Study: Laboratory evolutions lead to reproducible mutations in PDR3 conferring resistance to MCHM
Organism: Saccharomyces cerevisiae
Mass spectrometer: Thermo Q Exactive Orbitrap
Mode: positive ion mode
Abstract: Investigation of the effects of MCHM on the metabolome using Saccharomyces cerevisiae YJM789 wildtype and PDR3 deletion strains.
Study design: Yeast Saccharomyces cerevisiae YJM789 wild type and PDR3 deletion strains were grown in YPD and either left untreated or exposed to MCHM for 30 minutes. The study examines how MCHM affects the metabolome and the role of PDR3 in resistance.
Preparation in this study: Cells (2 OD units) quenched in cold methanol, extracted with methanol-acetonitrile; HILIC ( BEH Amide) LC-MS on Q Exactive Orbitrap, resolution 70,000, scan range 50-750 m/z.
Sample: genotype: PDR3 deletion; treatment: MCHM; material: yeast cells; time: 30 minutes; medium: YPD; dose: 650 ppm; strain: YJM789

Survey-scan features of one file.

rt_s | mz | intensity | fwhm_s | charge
84 | 253.127 | 4.5e5 | 7 | -
85 | 155.082 | 6.0e5 | 4 | -
85 | 302.150 | 5.7e5 | 4 | -
85 | 157.046 | 5.6e5 | 6 | -
85 | 114.084 | 4.6e5 | 6 | -
85 | 114.061 | 4.1e5 | 10 | -
85 | 342.239 | 3.6e5 | 4 | -
85 | 199.108 | 2.7e5 | 4 | -
85 | 61.049 | 1.5e5 | 4 | -
86 | 499.215 | 2.3e6 | 2 | -
86 | 145.050 | 1.2e6 | 2 | -
86 | 204.087 | 1.0e6 | 6 | -
86 | 175.087 | 8.4e5 | 6 | -
86 | 85.029 | 7.0e5 | 2 | -
86 | 326.207 | 5.7e5 | 2 | -
86 | 55.055 | 3.9e5 | 6 | -
86 | 86.072 | 2.0e6 | 5 | -
86 | 107.050 | 1.6e6 | 4 | -
86 | 162.058 | 1.4e6 | 3 | -
86 | 373.158 | 7.0e5 | 3 | -
86 | 121.078 | 6.3e5 | 3 | -
87 | 207.113 | 2.5e6 | 3 | -
87 | 144.081 | 2.5e6 | 5 | -
87 | 77.039 | 1.6e6 | 4 | -
87 | 328.223 | 1.4e6 | 3 | -
87 | 91.055 | 1.3e6 | 4 | -
87 | 75.032 | 1.0e6 | 4 | -
87 | 55.055 | 8.7e5 | 3 | -
87 | 131.281 | 7.7e5 | 4 | -
87 | 249.107 | 7.6e5 | 3 | -
87 | 304.166 | 5.4e5 | 3 | -
87 | 74.024 | 4.9e5 | 6 | -
87 | 55.019 | 4.8e5 | 3 | -
87 | 91.381 | 3.0e5 | 7 | -
87 | 73.065 | 2.6e5 | 6 | -
87 | 57.021 | 2.0e5 | 6 | -
88 | 69.071 | 2.3e6 | 3 | -
88 | 148.097 | 2.3e6 | 3 | -
88 | 74.061 | 2.2e6 | 24 | -
88 | 279.192 | 1.1e6 | 2 | -
88 | 146.081 | 6.0e5 | 4 | -
88 | 244.129 | 4.9e5 | 4 | -
88 | 200.165 | 4.9e5 | 3 | -
88 | 87.094 | 4.7e5 | 6 | -
88 | 177.075 | 4.2e5 | 4 | -
89 | 146.060 | 2.0e6 | 5 | -
89 | 209.092 | 1.2e6 | 2 | -
89 | 163.978 | 6.6e5 | 2 | -
89 | 130.065 | 6.5e5 | 5 | -
89 | 137.071 | 3.8e5 | 6 | -
89 | 170.081 | 3.6e5 | 3 | -
90 | 140.082 | 2.2e6 | 5 | -
90 | 154.020 | 1.9e6 | 3 | -
90 | 237.124 | 1.4e6 | 2 | -
90 | 200.069 | 1.1e6 | 2 | -
90 | 158.040 | 8.9e5 | 6 | -
90 | 179.028 | 8.0e5 | 5 | -
90 | 171.186 | 5.2e5 | 2 | -
90 | 296.065 | 4.7e5 | 2 | -
90 | 103.132 | 4.4e5 | 3 | -
90 | 132.531 | 2.8e5 | 6 | -
90 | 241.998 | 1.7e6 | 3 | -
90 | 209.996 | 1.2e6 | 3 | -
90 | 56.050 | 1.1e6 | 22 | -
90 | 281.009 | 1.1e6 | 3 | -
90 | 182.081 | 8.6e5 | 3 | -
90 | 143.082 | 7.1e5 | 3 | -
90 | 279.133 | 6.9e5 | 6 | -
90 | 208.014 | 6.4e5 | 6 | -
90 | 102.056 | 5.6e5 | 4 | -
90 | 84.912 | 5.2e5 | 4 | -
90 | 90.092 | 2.0e5 | 10 | -
90 | 86.909 | 1.8e5 | 5 | -
91 | 385.245 | 2.4e6 | 4 | -
91 | 288.192 | 2.2e6 | 4 | -
91 | 309.932 | 2.1e6 | 2 | -
91 | 117.068 | 1.4e6 | 2 | -
91 | 196.049 | 1.4e6 | 2 | -
91 | 227.969 | 1.0e6 | 2 | -
91 | 275.944 | 8.9e5 | 3 | -
91 | 393.893 | 8.8e5 | 2 | -
91 | 193.981 | 8.5e5 | 2 | -
91 | 61.011 | 7.7e5 | 3 | -
91 | 337.161 | 6.7e5 | 5 | -
91 | 477.854 | 5.8e5 | 2 | -
91 | 311.930 | 5.6e5 | 2 | -
91 | 151.056 | 5.2e5 | 3 | -
91 | 326.148 | 4.8e5 | 4 | -
91 | 217.119 | 3.1e5 | 4 | -
91 | 409.920 | 2.3e5 | 3 | -
91 | 256.982 | 2.0e5 | 9 | -
91 | 83.051 | 1.6e5 | 6 | -
92 | 237.988 | 2.5e6 | 2 | -
92 | 211.119 | 1.7e6 | 3 | -
92 | 178.024 | 1.6e6 | 3 | -
92 | 277.959 | 1.3e6 | 2 | -
92 | 157.097 | 1.0e6 | 5 | -
92 | 96.081 | 8.9e5 | 3 | -
92 | 195.996 | 8.8e5 | 2 | -
92 | 423.201 | 8.7e5 | 4 | -
92 | 112.896 | 8.6e5 | 10 | -
92 | 58.066 | 8.2e5 | 2 | -
92 | 291.051 | 8.2e5 | 2 | -
92 | 281.150 | 8.1e5 | 2 | -
92 | 104.071 | 7.8e5 | 3 | -
92 | 139.915 | 5.5e5 | 10 | -
92 | 280.819 | 4.7e5 | 6 | -
92 | 445.882 | 3.3e5 | 4 | -
92 | 59.050 | 3.2e5 | 4 | -
92 | 361.920 | 3.1e5 | 3 | -
92 | 174.896 | 3.0e5 | 10 | -
92 | 194.855 | 2.6e5 | 9 | -
92 | 645.776 | 2.2e5 | 4 | -
92 | 145.050 | 2.1e5 | 4 | -
92 | 84.045 | 2.1e5 | 4 | -
92 | 325.960 | 1.9e5 | 4 | -
92 | 347.183 | 1.8e5 | 11 | -
92 | 307.838 | 1.7e5 | 6 | -
92 | 76.076 | 1.6e5 | 8 | -
92 | 192.910 | 1.2e5 | 6 | -
92 | 258.899 | 1.1e5 | 6 | -
93 | 143.118 | 6.8e5 | 3 | -
93 | 237.087 | 5.9e5 | 6 | -
93 | 165.114 | 5.0e5 | 4 | -
93 | 148.043 | 4.5e5 | 5 | -
93 | 297.004 | 4.4e5 | 5 | -
93 | 276.872 | 4.3e5 | 6 | -
93 | 114.893 | 2.2e5 | 10 | -
93 | 109.917 | 2.1e5 | 7 | -
93 | 528.756 | 1.9e5 | 4 | -
93 | 365.157 | 1.8e5 | 10 | -
93 | 300.192 | 1.6e5 | 3 | -
94 | 274.873 | 1.9e6 | 6 | -
94 | 312.132 | 1.5e6 | 3 | -
94 | 188.034 | 1.3e6 | 2 | -
94 | 190.912 | 8.1e5 | 9 | -
94 | 177.135 | 6.2e5 | 5 | -
94 | 442.796 | 5.1e5 | 6 | -
94 | 121.017 | 3.7e5 | 9 | -
94 | 210.882 | 2.6e5 | 6 | -
94 | 360.833 | 2.0e5 | 4 | -
94 | 212.852 | 2.0e5 | 10 | -
94 | 118.098 | 1.9e5 | 3 | -
94 | 610.719 | 1.8e5 | 4 | -
94 | 444.794 | 1.5e5 | 6 | -
94 | 302.988 | 1.4e5 | 5 | -
94 | 232.811 | 1.3e5 | 7 | -
94 | 173.202 | 1.2e5 | 10 | -
94 | 169.170 | 1.1e5 | 4 | -
94 | 219.027 | 7.8e4 | 4 | -
95 | 116.082 | 2.3e6 | 3 | -
95 | 432.958 | 1.8e6 | 3 | -
95 | 542.732 | 1.8e6 | 6 | 1
95 | 299.020 | 1.4e6 | 2 | -
95 | 516.920 | 1.2e6 | 3 | -
95 | 350.995 | 1.1e6 | 3 | -
95 | 171.113 | 8.9e5 | 3 | -
95 | 626.693 | 8.9e5 | 4 | -
95 | 358.835 | 7.5e5 | 7 | -
95 | 294.844 | 6.1e5 | 6 | -
95 | 190.121 | 5.3e5 | 3 | -
95 | 324.132 | 5.0e5 | 6 | -
95 | 628.691 | 4.4e5 | 4 | -
95 | 214.841 | 4.2e5 | 10 | -
95 | 526.758 | 3.5e5 | 4 | -
95 | 123.928 | 3.3e5 | 7 | -
95 | 710.654 | 3.3e5 | 4 | -
95 | 712.653 | 3.0e5 | 4 | -
95 | 462.766 | 2.9e5 | 5 | -
95 | 362.088 | 2.9e5 | 3 | -
95 | 546.728 | 2.5e5 | 4 | -
95 | 126.921 | 2.4e5 | 6 | -
95 | 282.816 | 1.9e5 | 8 | -
95 | 378.805 | 1.8e5 | 4 | -
95 | 122.930 | 1.8e5 | 5 | -
95 | 298.802 | 1.5e5 | 7 | -
95 | 115.087 | 1.3e5 | 6 | -
95 | 286.176 | 2.2e6 | 5 | 1
95 | 170.033 | 9.3e5 | 2 | -
95 | 267.134 | 8.0e5 | 3 | -
95 | 371.229 | 6.2e5 | 2 | -
95 | 309.062 | 3.5e5 | 5 | -
95 | 380.765 | 3.3e5 | 7 | -
95 | 80.988 | 3.3e5 | 9 | -
95 | 409.184 | 2.3e5 | 10 | -
95 | 464.726 | 2.3e5 | 5 | -
95 | 223.876 | 1.9e5 | 9 | -
95 | 393.023 | 1.8e5 | 4 | -
95 | 382.763 | 1.3e5 | 6 | -
96 | 212.843 | 2.1e6 | 9 | -
96 | 58.066 | 8.1e5 | 3 | -
96 | 296.804 | 4.8e5 | 8 | -
96 | 401.267 | 4.6e5 | 11 | 1
96 | 332.218 | 3.6e5 | 4 | -
96 | 127.051 | 3.2e5 | 3 | -
96 | 159.092 | 2.6e5 | 3 | -
96 | 289.141 | 2.1e5 | 10 | -
96 | 231.099 | 1.5e5 | 9 | -
96 | 311.126 | 1.2e5 | 6 | -
97 | 341.955 | 2.5e6 | 3 | -
97 | 251.150 | 2.1e6 | 4 | 1
97 | 425.916 | 1.9e6 | 3 | -
97 | 147.044 | 1.5e6 | 3 | -
97 | 119.050 | 1.3e6 | 3 | -
97 | 357.240 | 1.2e6 | 11 | 1
97 | 262.119 | 8.7e5 | 3 | -
97 | 242.019 | 8.5e5 | 3 | -
97 | 233.079 | 8.4e5 | 9 | -
97 | 453.168 | 8.1e5 | 10 | -
97 | 385.272 | 5.1e5 | 11 | 1
97 | 118.066 | 4.4e5 | 3 | -
97 | 277.105 | 4.2e5 | 11 | -
97 | 189.053 | 2.5e5 | 9 | -
97 | 429.298 | 2.0e5 | 10 | -
97 | 595.361 | 1.6e5 | 10 | -
97 | 371.219 | 1.1e5 | 10 | -
97 | 295.095 | 1.1e5 | 10 | -
97 | 122.097 | 1.0e5 | 6 | -
97 | 325.105 | 1.0e5 | 6 | -
98 | 330.060 | 2.0e6 | 5 | 1
98 | 87.045 | 1.8e6 | 3 | -
98 | 176.071 | 1.5e6 | 3 | -
98 | 86.061 | 1.5e6 | 4 | -
98 | 360.213 | 1.4e6 | 3 | -
98 | 154.098 | 1.1e6 | 3 | -
98 | 167.082 | 8.2e5 | 3 | -
98 | 130.065 | 5.9e5 | 4 | -
98 | 243.134 | 3.8e5 | 6 | -
98 | 176.885 | 3.0e5 | 7 | -
98 | 306.147 | 2.1e5 | 6 | -
98 | 368.016 | 1.6e5 | 3 | -
98 | 268.946 | 1.0e5 | 4 | -
98 | 127.123 | 9.2e4 | 8 | -
99 | 174.887 | 1.9e6 | 10 | -
99 | 279.134 | 1.7e6 | 3 | -
99 | 577.275 | 1.7e6 | 4 | -
99 | 298.117 | 1.4e6 | 4 | -
99 | 157.097 | 1.2e6 | 3 | -
99 | 310.117 | 1.2e6 | 3 | -
99 | 615.231 | 1.1e6 | 3 | -
99 | 295.129 | 6.5e5 | 3 | -
99 | 344.182 | 4.8e5 | 4 | -
99 | 336.072 | 4.6e5 | 3 | -
99 | 337.056 | 4.4e5 | 4 | -
99 | 112.018 | 4.0e5 | 6 | -
99 | 345.213 | 3.6e5 | 4 | -
99 | 323.041 | 3.5e5 | 3 | -
99 | 154.990 | 3.0e5 | 10 | -
99 | 421.967 | 2.9e5 | 3 | -
99 | 130.534 | 2.7e5 | 6 | -
99 | 145.170 | 2.4e5 | 16 | -
99 | 190.013 | 2.2e5 | 3 | -
99 | 294.144 | 2.0e5 | 4 | -
99 | 297.110 | 1.6e5 | 10 | -
99 | 360.997 | 9.0e4 | 4 | -
99 | 281.113 | 2.7e6 | 3 | -
99 | 346.198 | 2.6e6 | 4 | -
99 | 346.055 | 2.4e6 | 5 | 1
99 | 117.103 | 1.6e6 | 4 | -
99 | 237.087 | 1.4e6 | 5 | -
99 | 256.082 | 9.0e5 | 2 | -
99 | 384.011 | 6.5e5 | 4 | -
99 | 285.135 | 6.0e5 | 3 | -
99 | 318.203 | 4.9e5 | 3 | -
99 | 100.076 | 4.6e5 | 4 | -
99 | 299.101 | 3.0e5 | 4 | -
99 | 182.048 | 2.6e5 | 6 | -
99 | 327.121 | 2.4e5 | 11 | -
99 | 155.082 | 2.2e5 | 17 | -
99 | 279.101 | 2.1e5 | 5 | -
99 | 141.114 | 2.0e5 | 13 | -
99 | 146.060 | 1.9e5 | 7 | -
99 | 547.400 | 1.7e5 | 10 | -
99 | 411.142 | 1.7e5 | 10 | -
99 | 223.989 | 1.6e5 | 9 | -
99 | 59.061 | 1.2e5 | 12 | -
99 | 341.136 | 1.2e5 | 6 | -
99 | 385.198 | 1.1e5 | 5 | -
99 | 339.140 | 1.1e5 | 3 | -
99 | 367.152 | 9.7e4 | 6 | -
100 | 253.119 | 2.3e6 | 3 | -
100 | 227.139 | 1.1e6 | 4 | -
100 | 357.214 | 1.1e6 | 3 | -
100 | 165.114 | 1.0e6 | 2 | -
100 | 395.169 | 8.2e5 | 4 | -
100 | 288.149 | 7.2e5 | 3 | -
100 | 128.082 | 6.2e5 | 3 | -
100 | 257.150 | 5.4e5 | 2 | -
100 | 311.147 | 3.9e5 | 9 | -
100 | 124.040 | 3.5e5 | 4 | -
100 | 441.189 | 3.4e5 | 11 | -
100 | 152.057 | 3.0e5 | 3 | -
100 | 357.131 | 2.7e5 | 2 | -
100 | 401.157 | 2.3e5 | 4 | -
100 | 541.278 | 1.9e5 | 6 | -
100 | 397.162 | 1.6e5 | 7 | -
100 | 330.203 | 1.5e5 | 5 | -
100 | 285.085 | 1.3e5 | 5 | -
100 | 313.105 | 1.3e5 | 5 | -
100 | 417.235 | 1.2e5 | 5 | -
100 | 127.098 | 1.1e5 | 7 | -
100 | 83.053 | 1.0e5 | 7 | -
100 | 343.116 | 9.9e4 | 5 | -
101 | 331.198 | 1.2e6 | 3 | -
101 | 331.177 | 7.3e5 | 3 | -
101 | 158.913 | 4.4e5 | 3 | -
101 | 381.154 | 3.9e5 | 4 | -
101 | 224.012 | 2.8e5 | 9 | -
101 | 359.229 | 2.8e5 | 6 | -
101 | 316.187 | 2.5e5 | 8 | -
101 | 268.176 | 2.0e5 | 9 | -
101 | 300.120 | 1.8e5 | 3 | -
101 | 195.123 | 1.8e5 | 6 | -
101 | 138.066 | 1.4e5 | 9 | -
101 | 125.083 | 1.1e5 | 5 | -
101 | 374.342 | 9.3e4 | 4 | -
102 | 525.304 | 2.4e6 | 3 | 1
102 | 149.993 | 1.9e6 | 4 | -
102 | 326.133 | 1.5e6 | 3 | -
102 | 285.968 | 7.4e5 | 2 | -
102 | 348.114 | 6.3e5 | 3 | -
102 | 229.119 | 4.1e5 | 4 | -
102 | 180.895 | 3.5e5 | 4 | -
102 | 368.037 | 2.2e5 | 3 | -
102 | 258.900 | 1.9e5 | 4 | -
102 | 248.882 | 1.7e5 | 3 | -
102 | 555.248 | 1.7e5 | 4 | -
102 | 83.072 | 1.6e5 | 13 | -
103 | 164.921 | 2.5e6 | 5 | -
103 | 337.981 | 2.0e6 | 2 | -
103 | 202.007 | 1.7e6 | 3 | -
103 | 242.926 | 1.5e6 | 4 | -
103 | 405.969 | 1.4e6 | 4 | -
103 | 183.965 | 1.3e6 | 7 | -
103 | 140.068 | 1.2e6 | 7 | -
103 | 175.046 | 1.2e6 | 3 | -
103 | 232.908 | 1.2e6 | 4 | -
103 | 473.956 | 1.0e6 | 3 | -
103 | 230.114 | 1.0e6 | 4 | -
103 | 135.022 | 9.4e5 | 3 | -
103 | 237.135 | 9.0e5 | 5 | -
103 | 300.896 | 8.2e5 | 3 | -
103 | 326.705 | 8.2e5 | 3 | -
103 | 280.130 | 5.9e5 | 3 | 1
103 | 278.159 | 5.9e5 | 3 | -
103 | 106.951 | 5.3e5 | 6 | -
103 | 541.944 | 4.4e5 | 3 | -
103 | 231.072 | 4.3e5 | 3 | -
103 | 174.938 | 4.2e5 | 4 | -
103 | 385.292 | 3.8e5 | 12 | -
103 | 378.900 | 3.6e5 | 3 | -
103 | 216.923 | 3.5e5 | 3 | -
103 | 142.948 | 3.4e5 | 6 | -
103 | 299.059 | 2.9e5 | 2 | -
103 | 199.991 | 2.4e5 | 6 | -
103 | 162.050 | 2.4e5 | 3 | -
103 | 373.256 | 2.0e5 | 3 | -
103 | 429.319 | 1.6e5 | 5 | -
103 | 365.180 | 2.3e6 | 3 | -
103 | 362.927 | 2.0e6 | 4 | -
103 | 142.939 | 1.6e6 | 7 | -
103 | 268.127 | 1.6e6 | 5 | -
103 | 276.171 | 1.6e6 | 3 | -
103 | 242.161 | 1.6e6 | 4 | -
103 | 387.162 | 1.3e6 | 3 | -
103 | 332.182 | 1.1e6 | 4 | -
103 | 430.914 | 8.8e5 | 3 | -
103 | 290.109 | 7.9e5 | 3 | -
103 | 65.014 | 7.2e5 | 6 | -
103 | 291.093 | 6.6e5 | 4 | -
103 | 217.105 | 6.3e5 | 10 | -
103 | 195.113 | 6.2e5 | 4 | -
103 | 263.098 | 5.6e5 | 3 | -
103 | 455.149 | 5.1e5 | 3 | -
103 | 106.040 | 4.4e5 | 5 | -
103 | 498.902 | 4.2e5 | 3 | -
103 | 358.096 | 3.9e5 | 4 | -
103 | 215.093 | 3.8e5 | 6 | -
103 | 164.930 | 3.7e5 | 3 | -
103 | 310.913 | 3.6e5 | 3 | -
103 | 273.167 | 2.9e5 | 12 | -
103 | 328.139 | 2.7e5 | 10 | -
103 | 173.079 | 2.7e5 | 4 | -
103 | 368.883 | 2.6e5 | 3 | -
103 | 304.187 | 2.5e5 | 5 | -
103 | 215.126 | 2.5e5 | 5 | -
103 | 331.209 | 2.3e5 | 7 | -
103 | 243.942 | 2.2e5 | 3 | -
103 | 80.949 | 2.0e5 | 4 | -
103 | 283.152 | 1.9e5 | 8 | -
103 | 159.968 | 1.6e5 | 3 | -
103 | 367.047 | 1.5e5 | 3 | -
103 | 596.340 | 1.3e5 | 3 | -
104 | 255.158 | 1.7e6 | 4 | -
104 | 371.240 | 1.3e6 | 4 | -
104 | 176.030 | 4.1e5 | 3 | -
104 | 261.131 | 3.2e5 | 12 | -
105 | 76.040 | 2.6e6 | 3 | -
105 | 290.171 | 1.9e6 | 4 | -
105 | 144.066 | 1.5e6 | 4 | -
